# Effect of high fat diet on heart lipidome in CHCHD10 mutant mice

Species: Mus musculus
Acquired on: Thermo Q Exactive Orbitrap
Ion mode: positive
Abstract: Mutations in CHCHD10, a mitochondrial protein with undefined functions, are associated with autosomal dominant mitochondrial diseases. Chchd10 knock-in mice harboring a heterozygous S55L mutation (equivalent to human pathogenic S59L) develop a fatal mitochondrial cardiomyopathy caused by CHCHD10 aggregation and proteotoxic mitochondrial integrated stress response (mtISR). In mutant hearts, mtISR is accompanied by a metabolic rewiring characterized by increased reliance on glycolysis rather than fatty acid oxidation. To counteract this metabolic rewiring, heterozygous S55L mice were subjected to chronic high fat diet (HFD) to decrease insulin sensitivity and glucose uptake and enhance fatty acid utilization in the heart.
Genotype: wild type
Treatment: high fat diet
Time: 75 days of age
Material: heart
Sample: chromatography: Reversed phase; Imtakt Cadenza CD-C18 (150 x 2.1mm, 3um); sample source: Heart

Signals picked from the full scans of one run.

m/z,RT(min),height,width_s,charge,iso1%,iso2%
782.5704,23.37,7.6e5,26,-,-,-
828.7793,23.37,5.7e5,11,1,44,-
828.7074,23.37,5.7e5,7,1,57,-
738.7315,23.37,5.0e5,11,-,-,-
341.3047,23.37,4.9e5,24,-,-,-
1189.0083,23.37,4.7e5,16,1,63,-
1046.8528,23.37,4.7e5,8,1,89,-
776.7500,23.37,3.8e5,5,-,-,-
1171.9833,23.37,3.2e5,12,1,113,-
973.7224,23.37,3.0e5,8,-,-,-
832.8826,23.37,2.9e5,12,-,-,-
412.4509,23.39,7.4e5,7,-,-,-
769.5569,23.39,5.5e5,20,-,-,-
587.5398,23.39,4.1e5,7,-,-,-
607.5643,23.39,3.1e5,17,-,-,-
752.6752,23.41,1.5e6,13,1,51,-
698.6649,23.41,9.1e5,8,1,36,-
912.7598,23.41,8.6e5,8,1,68,-
313.2735,23.41,5.2e5,23,-,-,-
862.6814,23.41,3.6e5,6,-,-,-
887.7515,23.41,3.4e5,11,-,-,-
779.6949,23.43,1.0e6,12,-,-,-
910.7857,23.43,9.4e5,10,1,57,-
847.6791,23.43,8.0e5,14,-,-,-
896.7124,23.43,7.3e5,7,-,-,-
924.8009,23.43,6.6e5,15,1,58,-
665.6434,23.43,6.5e5,8,1,62,-
808.6605,23.43,5.6e5,7,1,62,-
737.0574,23.43,5.1e5,25,1,61,-
852.7637,23.43,4.2e5,11,-,-,-
632.5680,23.43,4.2e5,19,-,-,-
1092.8940,23.43,3.8e5,7,1,69,-
691.6584,23.43,3.8e5,7,-,-,-
739.7367,23.43,3.7e5,7,-,-,-
735.0631,23.43,3.1e5,10,-,-,-
781.6484,23.45,5.1e6,7,1,62,17
1084.8661,23.45,3.6e6,10,1,69,26
874.7853,23.45,1.3e6,20,-,-,-
787.6039,23.45,1.0e6,33,-,-,-
967.8137,23.45,9.3e5,19,-,-,-
